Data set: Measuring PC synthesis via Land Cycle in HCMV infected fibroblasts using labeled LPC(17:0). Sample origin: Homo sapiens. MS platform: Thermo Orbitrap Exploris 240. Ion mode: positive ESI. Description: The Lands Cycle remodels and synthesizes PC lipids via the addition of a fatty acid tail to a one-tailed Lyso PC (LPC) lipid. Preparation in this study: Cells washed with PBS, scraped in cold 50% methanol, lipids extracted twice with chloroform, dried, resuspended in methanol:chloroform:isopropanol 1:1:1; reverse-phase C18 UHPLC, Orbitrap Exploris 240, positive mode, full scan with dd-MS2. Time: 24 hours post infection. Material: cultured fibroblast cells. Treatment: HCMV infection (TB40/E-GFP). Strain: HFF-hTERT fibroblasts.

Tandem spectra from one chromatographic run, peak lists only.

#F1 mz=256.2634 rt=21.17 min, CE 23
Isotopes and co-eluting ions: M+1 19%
256.186(8) 256.263(999)

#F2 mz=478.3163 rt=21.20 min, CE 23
78.874(188) 93.097(174) 97.067(178) 202.078(999) 203.081(225) 361.968(195)

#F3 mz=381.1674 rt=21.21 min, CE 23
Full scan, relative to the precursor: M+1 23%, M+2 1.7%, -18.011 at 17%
202.078(17) 381.167(999)

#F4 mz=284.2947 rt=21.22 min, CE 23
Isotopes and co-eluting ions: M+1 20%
202.078(11) 284.295(999)

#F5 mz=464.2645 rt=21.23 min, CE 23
51.057(280) 63.046(200) 110.857(206) 140.103(209) 145.162(238) 202.078(999) 312.228(232) 348.665(221) 353.038(256) 451.162(252)

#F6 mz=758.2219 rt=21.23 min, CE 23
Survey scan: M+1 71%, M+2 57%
202.077(145) 221.084(130) 239.095(190) 281.051(331) 299.062(999) 355.070(372) 359.029(351) 415.037(382) 429.089(552) 503.107(490)

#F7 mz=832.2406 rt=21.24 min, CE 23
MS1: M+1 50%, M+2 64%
202.078(288) 221.084(135) 239.095(141) 281.052(118) 299.062(297) 355.070(999) 359.029(103) 415.037(147) 429.088(130) 503.109(90)

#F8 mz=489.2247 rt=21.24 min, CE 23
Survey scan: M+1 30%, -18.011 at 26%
68.938(5) 164.034(5) 202.077(29) 203.081(5) 252.188(5) 377.188(13) 418.996(7) 433.250(14) 489.224(999)

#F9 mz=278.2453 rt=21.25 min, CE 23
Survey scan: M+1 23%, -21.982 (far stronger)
93.025(93) 94.051(93) 102.076(92) 146.124(98) 149.024(487) 167.034(170) 167.889(98) 198.071(108) 202.078(527) 278.246(999)

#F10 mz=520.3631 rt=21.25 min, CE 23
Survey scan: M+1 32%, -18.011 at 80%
95.956(215) 97.950(238) 106.936(242) 202.078(999) 203.081(241) 218.242(225) 313.148(262) 376.327(264) 501.049(245)

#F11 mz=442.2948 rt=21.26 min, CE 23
55.022(144) 90.003(143) 202.078(999) 216.863(135) 442.301(937)

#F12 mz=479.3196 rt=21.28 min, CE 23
57.964(208) 202.078(999) 203.082(236) 267.968(268)

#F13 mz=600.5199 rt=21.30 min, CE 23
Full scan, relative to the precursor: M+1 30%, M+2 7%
160.938(240) 177.112(271) 202.078(999) 356.706(232)

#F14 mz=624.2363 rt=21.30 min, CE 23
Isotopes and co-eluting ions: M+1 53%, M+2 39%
202.077(999) 295.104(262) 318.247(160) 525.107(173) 530.379(174) 575.460(160)

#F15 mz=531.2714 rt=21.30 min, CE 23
105.001(30) 169.166(27) 202.078(124) 203.082(38) 266.176(41) 369.301(30) 370.303(35) 474.072(31) 475.399(31) 531.272(999)

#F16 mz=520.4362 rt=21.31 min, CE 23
110.002(189) 131.821(201) 157.933(205) 191.919(201) 202.078(999) 221.099(253) 273.926(197) 300.064(199)

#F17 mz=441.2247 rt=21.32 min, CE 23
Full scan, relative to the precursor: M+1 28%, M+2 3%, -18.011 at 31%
202.078(12) 441.224(999)

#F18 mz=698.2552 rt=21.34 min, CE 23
102.128(999) 202.078(451) 221.085(170) 239.095(376) 295.103(471) 369.123(274) 397.329(206) 481.424(142) 509.457(275) 537.487(160)

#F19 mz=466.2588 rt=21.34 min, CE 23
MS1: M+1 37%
56.894(148) 64.017(164) 107.967(278) 119.138(142) 202.078(999) 247.276(169) 381.168(305) 419.958(225)

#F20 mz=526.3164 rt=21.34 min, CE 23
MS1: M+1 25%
84.866(94) 107.967(207) 133.086(159) 161.864(88) 202.078(354) 249.166(83) 327.201(251) 353.105(93) 441.224(999) 484.439(87)

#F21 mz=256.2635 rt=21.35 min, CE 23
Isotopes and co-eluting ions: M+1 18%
256.185(9) 256.263(999)

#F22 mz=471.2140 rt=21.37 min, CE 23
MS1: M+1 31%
126.124(22) 202.078(77) 311.017(20) 419.714(25) 454.345(28) 471.214(999)

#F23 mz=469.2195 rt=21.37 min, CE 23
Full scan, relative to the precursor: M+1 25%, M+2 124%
55.080(19) 65.071(22) 99.123(23) 124.035(25) 130.084(19) 181.864(19) 202.078(107) 288.903(20) 418.750(20) 469.220(999)

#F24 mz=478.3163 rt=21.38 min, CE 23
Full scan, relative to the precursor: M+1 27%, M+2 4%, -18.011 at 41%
79.677(212) 81.143(235) 98.158(207) 104.368(210) 106.310(215) 145.314(216) 174.738(224) 202.078(999) 290.338(217) 408.623(212)

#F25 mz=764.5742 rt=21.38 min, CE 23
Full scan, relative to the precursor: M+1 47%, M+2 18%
102.128(999) 202.078(168) 607.393(115) 663.453(229)

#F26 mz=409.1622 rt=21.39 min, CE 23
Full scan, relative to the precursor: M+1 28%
74.924(22) 89.060(46) 149.997(19) 202.078(93) 204.789(21) 209.214(19) 318.791(32) 398.414(22) 409.162(999)

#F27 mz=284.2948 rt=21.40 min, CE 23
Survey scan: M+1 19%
202.078(7) 284.295(999)

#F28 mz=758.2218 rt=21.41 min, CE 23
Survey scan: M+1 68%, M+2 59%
149.045(114) 221.084(174) 239.095(183) 281.051(371) 299.062(999) 355.070(347) 359.029(306) 415.037(413) 429.089(525) 503.107(600)

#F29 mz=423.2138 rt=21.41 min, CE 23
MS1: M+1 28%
89.060(24) 106.057(7) 133.086(22) 202.078(46) 423.214(999)

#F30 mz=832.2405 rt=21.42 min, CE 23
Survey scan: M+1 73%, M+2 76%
202.078(314) 221.085(115) 239.096(142) 281.052(137) 299.062(207) 355.070(999) 359.030(106) 415.037(151) 429.089(140) 503.106(91)

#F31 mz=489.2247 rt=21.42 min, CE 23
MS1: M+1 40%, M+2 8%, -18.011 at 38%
59.032(5) 202.078(28) 377.187(11) 418.994(10) 433.250(13) 439.408(5) 489.225(999)

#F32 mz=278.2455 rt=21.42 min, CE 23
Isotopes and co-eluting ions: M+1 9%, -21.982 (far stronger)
149.023(150) 160.939(97) 162.098(94) 202.078(351) 278.246(999)

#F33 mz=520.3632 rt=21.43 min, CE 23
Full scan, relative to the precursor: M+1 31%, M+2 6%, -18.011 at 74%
72.970(170) 188.108(183) 202.078(999) 203.081(216)

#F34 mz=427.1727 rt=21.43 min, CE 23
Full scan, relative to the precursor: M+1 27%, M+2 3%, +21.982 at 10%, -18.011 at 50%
121.096(9) 157.107(10) 202.078(45) 203.082(13) 427.173(999)

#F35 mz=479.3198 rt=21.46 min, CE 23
122.008(224) 170.125(217) 176.014(209) 202.078(999) 257.246(231)

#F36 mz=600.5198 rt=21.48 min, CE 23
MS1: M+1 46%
73.046(180) 108.925(210) 133.086(362) 202.078(999) 256.920(193) 364.796(192) 403.169(239) 541.015(201)

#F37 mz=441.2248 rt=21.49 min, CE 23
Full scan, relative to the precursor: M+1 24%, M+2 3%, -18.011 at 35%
202.077(14) 441.224(999)

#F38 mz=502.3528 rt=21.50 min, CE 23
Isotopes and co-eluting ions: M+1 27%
167.056(204) 202.078(999) 215.140(186) 281.052(217) 293.711(181) 299.062(655) 307.021(177) 341.269(169) 415.037(247) 476.101(191)

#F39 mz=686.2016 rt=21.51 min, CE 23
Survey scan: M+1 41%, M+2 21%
202.077(253) 355.071(328) 356.070(167) 357.067(314) 359.029(200) 361.027(228) 429.089(545) 430.090(402) 431.086(999) 686.202(215)

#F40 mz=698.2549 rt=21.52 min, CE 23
102.128(999) 202.078(621) 221.085(179) 239.095(546) 295.103(428) 350.316(140) 369.123(396) 389.238(138) 397.332(287) 509.455(345)

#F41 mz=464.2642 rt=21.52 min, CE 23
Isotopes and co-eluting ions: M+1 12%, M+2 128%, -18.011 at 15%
94.938(199) 178.218(256) 202.078(999) 225.157(300) 307.794(242)

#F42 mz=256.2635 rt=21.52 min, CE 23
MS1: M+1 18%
256.186(10) 256.263(999)

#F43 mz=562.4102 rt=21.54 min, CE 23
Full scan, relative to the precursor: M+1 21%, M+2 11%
96.931(160) 134.099(152) 166.217(140) 202.078(999) 234.137(149)

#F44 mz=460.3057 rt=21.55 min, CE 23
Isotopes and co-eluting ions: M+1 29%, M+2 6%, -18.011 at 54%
53.022(206) 82.945(242) 96.042(212) 157.000(215) 194.990(212) 202.077(999)

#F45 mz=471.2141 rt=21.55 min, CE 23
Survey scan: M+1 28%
50.902(17) 138.161(21) 202.078(116) 203.084(19) 218.011(19) 237.134(24) 287.143(23) 382.091(19) 471.214(999)

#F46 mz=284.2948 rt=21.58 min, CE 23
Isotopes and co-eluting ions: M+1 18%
202.077(9) 284.295(999)

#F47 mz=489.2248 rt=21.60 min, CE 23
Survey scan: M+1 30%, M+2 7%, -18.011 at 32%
202.078(32) 377.186(6) 433.249(14) 471.568(6) 489.225(999)

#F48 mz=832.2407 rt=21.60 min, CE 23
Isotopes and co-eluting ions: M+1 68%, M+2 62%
202.078(291) 221.085(159) 239.095(143) 281.051(118) 299.062(256) 355.070(999) 359.029(96) 415.037(250) 429.090(153) 503.105(74)

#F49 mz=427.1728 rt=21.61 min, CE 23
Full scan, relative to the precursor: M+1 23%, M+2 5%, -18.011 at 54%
68.984(10) 202.078(50) 210.261(10) 427.173(999)

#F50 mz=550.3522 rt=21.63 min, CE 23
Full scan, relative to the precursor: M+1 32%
196.803(211) 202.077(999) 350.195(186) 488.987(204)

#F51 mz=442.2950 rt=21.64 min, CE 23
73.997(116) 202.078(503) 208.058(111) 250.285(116) 333.395(115) 340.309(120) 347.855(109) 418.160(123) 442.300(999)

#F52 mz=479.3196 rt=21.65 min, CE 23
65.007(231) 82.034(223) 111.977(219) 202.078(999) 203.081(348) 243.150(212) 265.285(241) 386.241(216) 405.958(211) 421.159(233)

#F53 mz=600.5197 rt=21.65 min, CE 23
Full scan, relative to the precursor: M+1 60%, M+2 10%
154.084(192) 202.078(999) 218.826(205) 525.161(174)

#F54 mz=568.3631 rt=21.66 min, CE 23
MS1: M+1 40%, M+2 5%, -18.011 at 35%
89.070(174) 101.880(161) 202.078(993) 262.311(173) 318.120(173) 483.271(999) 490.185(167) 543.182(188)

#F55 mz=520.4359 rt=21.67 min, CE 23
101.852(149) 141.146(177) 163.146(167) 189.865(159) 202.078(999) 228.930(159) 337.392(158) 455.955(158)

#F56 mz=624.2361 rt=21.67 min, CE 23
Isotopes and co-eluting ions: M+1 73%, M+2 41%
81.937(199) 98.915(192) 202.078(999) 203.764(231) 427.020(229)

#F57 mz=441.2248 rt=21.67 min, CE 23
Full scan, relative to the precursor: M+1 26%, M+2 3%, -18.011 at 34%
202.078(17) 441.225(999)

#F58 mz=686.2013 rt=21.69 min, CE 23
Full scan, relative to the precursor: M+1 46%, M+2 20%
202.077(196) 239.095(125) 355.070(445) 356.071(159) 357.067(306) 359.028(277) 361.028(189) 429.088(483) 430.090(338) 431.087(999)

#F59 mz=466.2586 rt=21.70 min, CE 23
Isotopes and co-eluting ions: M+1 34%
56.065(175) 74.927(185) 107.967(269) 202.078(999) 311.662(210) 325.955(225) 341.023(200) 381.167(652)

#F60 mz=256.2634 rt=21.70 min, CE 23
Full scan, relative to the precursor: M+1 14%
202.078(5) 256.263(999)

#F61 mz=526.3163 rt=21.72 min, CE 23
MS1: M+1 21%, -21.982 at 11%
60.062(105) 89.060(105) 96.858(92) 107.967(180) 146.811(89) 202.078(482) 203.108(92) 244.886(93) 327.202(275) 441.225(999)

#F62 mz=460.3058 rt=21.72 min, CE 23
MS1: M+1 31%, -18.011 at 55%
53.256(156) 58.468(155) 71.538(185) 116.820(145) 140.641(173) 174.304(165) 202.078(999) 357.333(171)

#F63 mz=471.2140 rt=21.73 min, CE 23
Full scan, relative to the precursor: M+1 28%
83.103(18) 160.019(18) 200.081(18) 202.078(89) 379.817(20) 411.189(17) 471.214(999)

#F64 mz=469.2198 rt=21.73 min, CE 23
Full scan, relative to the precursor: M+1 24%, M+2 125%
80.936(20) 86.940(18) 202.078(112) 280.182(22) 469.220(999)

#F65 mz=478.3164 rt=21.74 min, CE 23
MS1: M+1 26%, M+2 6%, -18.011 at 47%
80.088(310) 178.945(326) 202.078(999) 254.034(327) 294.141(341)

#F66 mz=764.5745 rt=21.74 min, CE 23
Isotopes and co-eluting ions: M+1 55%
85.101(47) 102.128(999) 202.078(237) 203.082(77) 461.202(41) 527.734(44) 541.352(50) 607.391(100) 663.453(201)

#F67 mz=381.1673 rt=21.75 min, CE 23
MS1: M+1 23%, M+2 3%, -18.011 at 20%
202.078(24) 381.167(999)

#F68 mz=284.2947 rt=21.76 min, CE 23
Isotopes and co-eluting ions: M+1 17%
202.078(11) 284.295(999)

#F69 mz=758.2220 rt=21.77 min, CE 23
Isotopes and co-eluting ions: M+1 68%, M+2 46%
149.045(163) 221.085(159) 239.095(185) 281.051(423) 299.062(999) 355.070(402) 359.029(352) 415.037(397) 429.088(653) 503.107(619)

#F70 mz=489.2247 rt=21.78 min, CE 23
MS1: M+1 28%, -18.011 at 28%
202.077(27) 300.801(6) 307.681(6) 355.120(6) 377.190(8) 418.996(11) 433.249(6) 444.947(6) 464.532(6) 489.225(999)

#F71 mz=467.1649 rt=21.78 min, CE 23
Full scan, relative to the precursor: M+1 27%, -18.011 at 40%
79.997(307) 133.086(384) 202.078(955) 209.117(296) 212.898(303) 359.066(298) 382.170(319) 385.861(289) 399.178(999)

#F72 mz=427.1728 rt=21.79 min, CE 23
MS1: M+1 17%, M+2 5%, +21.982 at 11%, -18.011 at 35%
73.094(11) 73.096(14) 84.107(10) 103.124(11) 107.882(11) 124.975(10) 202.078(66) 220.098(13) 319.704(11) 427.173(999)

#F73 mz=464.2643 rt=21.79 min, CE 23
88.103(255) 138.991(284) 172.922(254) 202.078(999) 425.130(254)

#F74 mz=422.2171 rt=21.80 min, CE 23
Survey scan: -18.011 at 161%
64.057(165) 64.084(171) 180.999(188) 202.078(999) 203.081(187) 224.795(167) 250.883(193) 299.352(166) 328.755(198) 395.012(169)

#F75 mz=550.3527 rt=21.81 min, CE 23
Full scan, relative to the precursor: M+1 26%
78.102(169) 100.851(157) 176.812(159) 202.078(999) 203.083(225) 300.131(153) 321.295(151) 459.955(152)

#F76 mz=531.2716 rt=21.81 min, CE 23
71.101(21) 139.896(22) 202.078(104) 531.271(999)

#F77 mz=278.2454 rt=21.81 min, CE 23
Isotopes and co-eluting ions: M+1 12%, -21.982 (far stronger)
129.896(121) 141.814(107) 149.023(217) 202.077(501) 278.245(999)

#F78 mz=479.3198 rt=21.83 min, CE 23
59.930(177) 88.067(188) 202.078(999) 337.664(194) 408.473(210) 412.418(191)

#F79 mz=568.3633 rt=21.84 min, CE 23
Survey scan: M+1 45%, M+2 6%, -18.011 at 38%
134.689(298) 147.650(318) 152.874(303) 163.754(296) 202.078(999) 313.422(311) 483.272(678)

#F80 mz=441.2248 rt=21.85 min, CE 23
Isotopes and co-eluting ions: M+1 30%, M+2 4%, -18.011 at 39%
202.077(11) 441.224(999)

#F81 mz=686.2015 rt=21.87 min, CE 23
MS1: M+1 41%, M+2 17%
202.078(202) 355.070(317) 356.071(179) 357.068(313) 359.028(247) 361.025(220) 429.089(422) 430.089(407) 431.087(999) 686.202(209)

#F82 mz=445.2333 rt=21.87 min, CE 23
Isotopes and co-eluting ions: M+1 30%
202.078(64) 209.009(15) 220.263(13) 238.203(12) 288.361(14) 297.246(13) 341.017(15) 359.028(35) 429.087(17) 445.233(999)

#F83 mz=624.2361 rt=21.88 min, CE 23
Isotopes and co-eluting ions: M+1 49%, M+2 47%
155.147(210) 202.078(999) 239.095(231) 345.202(204) 359.787(186) 393.154(206) 452.099(206) 582.178(183)

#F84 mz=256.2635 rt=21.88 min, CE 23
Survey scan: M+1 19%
194.009(6) 256.263(999)

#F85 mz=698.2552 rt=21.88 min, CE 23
102.128(915) 202.078(999) 221.084(674) 239.095(754) 295.103(798) 299.062(274) 369.123(824) 379.144(247) 400.993(271) 509.458(355)

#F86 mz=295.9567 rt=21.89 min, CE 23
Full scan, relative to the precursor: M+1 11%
50.956(184) 73.982(169) 88.062(228) 90.977(505) 102.086(192) 125.048(176) 132.886(179) 202.077(999) 227.181(181)

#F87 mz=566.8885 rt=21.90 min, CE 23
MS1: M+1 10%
76.108(208) 114.862(282) 174.013(228) 202.078(851) 222.823(219) 226.951(999) 238.213(226) 308.126(197) 329.371(207) 362.928(317)

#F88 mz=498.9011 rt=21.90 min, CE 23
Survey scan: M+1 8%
133.086(158) 202.077(498) 221.102(110) 226.951(540) 239.113(99) 327.203(107) 457.388(286) 475.399(999) 481.373(502) 482.377(134)

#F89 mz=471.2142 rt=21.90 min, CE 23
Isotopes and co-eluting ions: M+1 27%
89.988(21) 92.881(22) 159.077(18) 202.077(110) 203.084(24) 237.133(44) 390.757(26) 471.214(999)

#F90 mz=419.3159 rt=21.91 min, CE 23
54.110(166) 56.760(185) 73.654(177) 102.806(185) 107.680(203) 115.716(169) 116.646(173) 199.674(182) 202.077(999) 377.959(179)

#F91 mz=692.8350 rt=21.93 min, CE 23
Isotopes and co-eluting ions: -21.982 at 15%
102.852(271) 166.812(324) 191.152(244) 202.078(806) 226.897(308) 226.951(999) 352.898(630) 403.200(307) 559.257(261)

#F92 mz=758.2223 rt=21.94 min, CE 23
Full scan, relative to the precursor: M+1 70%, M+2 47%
167.056(122) 202.078(133) 239.094(222) 281.051(354) 299.061(999) 355.070(376) 359.028(340) 415.036(372) 429.088(570) 503.107(517)

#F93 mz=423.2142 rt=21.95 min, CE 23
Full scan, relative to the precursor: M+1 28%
85.101(9) 89.060(11) 136.967(7) 149.950(9) 202.078(29) 261.258(8) 275.950(8) 423.214(999)

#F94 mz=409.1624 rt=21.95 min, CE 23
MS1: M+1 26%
78.087(24) 202.078(129) 336.902(27) 409.162(999)

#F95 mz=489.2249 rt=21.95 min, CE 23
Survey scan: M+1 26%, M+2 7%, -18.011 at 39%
132.015(6) 202.078(32) 275.959(6) 289.904(7) 312.925(6) 418.993(7) 433.249(10) 489.224(999)

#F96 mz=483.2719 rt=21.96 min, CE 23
71.961(11) 92.058(11) 202.078(59) 446.294(13) 483.271(999)

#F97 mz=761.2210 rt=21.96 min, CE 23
184.073(999) 202.078(372) 216.923(245) 226.952(268) 299.062(284) 300.063(274) 301.060(204) 352.898(307) 431.088(224) 506.106(227)

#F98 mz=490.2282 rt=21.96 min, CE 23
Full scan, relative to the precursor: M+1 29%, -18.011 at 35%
154.089(25) 202.078(92) 432.276(20) 490.228(999)

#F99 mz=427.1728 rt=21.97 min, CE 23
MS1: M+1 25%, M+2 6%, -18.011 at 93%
55.076(20) 64.038(18) 64.062(14) 87.947(16) 155.142(17) 202.078(102) 203.082(23) 280.198(17) 427.172(999)

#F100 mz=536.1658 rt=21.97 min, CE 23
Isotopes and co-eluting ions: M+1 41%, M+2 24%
61.953(191) 113.918(192) 202.077(828) 203.081(281) 281.051(339) 299.062(999) 334.906(196) 400.437(176) 415.036(500) 503.106(400)

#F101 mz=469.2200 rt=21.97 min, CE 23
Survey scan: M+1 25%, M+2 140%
105.009(25) 202.077(161) 306.679(25) 411.870(28) 469.219(999)

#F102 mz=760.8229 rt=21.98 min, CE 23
184.073(630) 202.078(407) 281.051(363) 299.062(999) 300.062(575) 301.058(606) 355.070(394) 429.089(378) 431.086(678) 505.104(615)

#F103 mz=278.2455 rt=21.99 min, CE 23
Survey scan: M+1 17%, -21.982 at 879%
55.063(68) 85.040(63) 93.077(70) 98.024(67) 98.862(70) 133.118(69) 149.024(98) 190.909(65) 202.077(366) 278.245(999)

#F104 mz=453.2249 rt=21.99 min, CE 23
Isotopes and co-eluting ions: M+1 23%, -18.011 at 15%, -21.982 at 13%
55.056(37) 202.078(221) 453.224(999)

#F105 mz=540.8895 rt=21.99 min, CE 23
107.994(174) 133.086(153) 192.963(170) 200.952(509) 202.078(999) 202.088(209) 336.927(327) 368.725(173) 392.987(174) 522.456(155)

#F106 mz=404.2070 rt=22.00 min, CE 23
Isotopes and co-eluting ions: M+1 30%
70.968(153) 95.987(158) 99.006(175) 147.034(176) 200.952(216) 202.078(999)

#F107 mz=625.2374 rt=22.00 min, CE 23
68.094(205) 137.915(188) 182.190(192) 202.078(999) 203.081(242) 216.923(273) 226.952(260) 239.096(261) 288.802(202) 352.897(205)

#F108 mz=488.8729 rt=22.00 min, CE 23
54.019(146) 109.969(180) 125.988(154) 202.077(999) 226.951(184)

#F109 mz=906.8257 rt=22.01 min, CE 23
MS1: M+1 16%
158.964(222) 202.078(401) 226.951(643) 355.071(360) 356.069(136) 359.029(177) 362.926(654) 429.089(380) 430.913(999) 498.901(267)

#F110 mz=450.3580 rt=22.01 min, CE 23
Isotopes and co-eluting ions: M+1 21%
121.011(203) 174.215(210) 202.078(999) 282.059(222) 285.233(207)

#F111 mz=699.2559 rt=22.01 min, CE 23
102.128(289) 202.077(999) 239.095(479) 283.710(211) 295.103(397) 296.103(291) 350.093(221) 394.055(227) 461.926(211) 479.668(294)

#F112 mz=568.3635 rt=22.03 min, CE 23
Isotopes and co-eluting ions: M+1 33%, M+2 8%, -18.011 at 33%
137.998(185) 202.077(999) 216.972(149) 502.489(189)

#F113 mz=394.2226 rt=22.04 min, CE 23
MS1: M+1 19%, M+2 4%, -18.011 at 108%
86.028(212) 109.044(213) 202.077(999)

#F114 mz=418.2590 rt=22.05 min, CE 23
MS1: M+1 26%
54.057(164) 177.840(183) 187.210(170) 202.077(999) 203.082(179) 263.145(175) 312.167(188) 327.905(164)

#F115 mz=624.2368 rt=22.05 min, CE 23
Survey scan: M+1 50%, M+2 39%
103.894(192) 141.179(188) 202.067(189) 202.077(999) 230.283(206) 239.094(211) 355.971(212) 369.122(199) 500.968(171) 522.757(185)

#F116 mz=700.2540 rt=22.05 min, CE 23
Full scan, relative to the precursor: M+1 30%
75.089(206) 102.054(217) 202.077(999) 213.071(220) 236.768(235) 245.234(212) 294.277(238) 371.684(218) 449.361(245) 521.444(213)

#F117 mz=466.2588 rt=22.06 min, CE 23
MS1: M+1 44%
61.908(212) 63.987(215) 162.142(193) 171.841(230) 202.077(999) 232.090(196) 262.839(229) 296.846(239)

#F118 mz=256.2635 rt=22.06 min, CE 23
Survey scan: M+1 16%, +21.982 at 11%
202.077(8) 256.263(999)
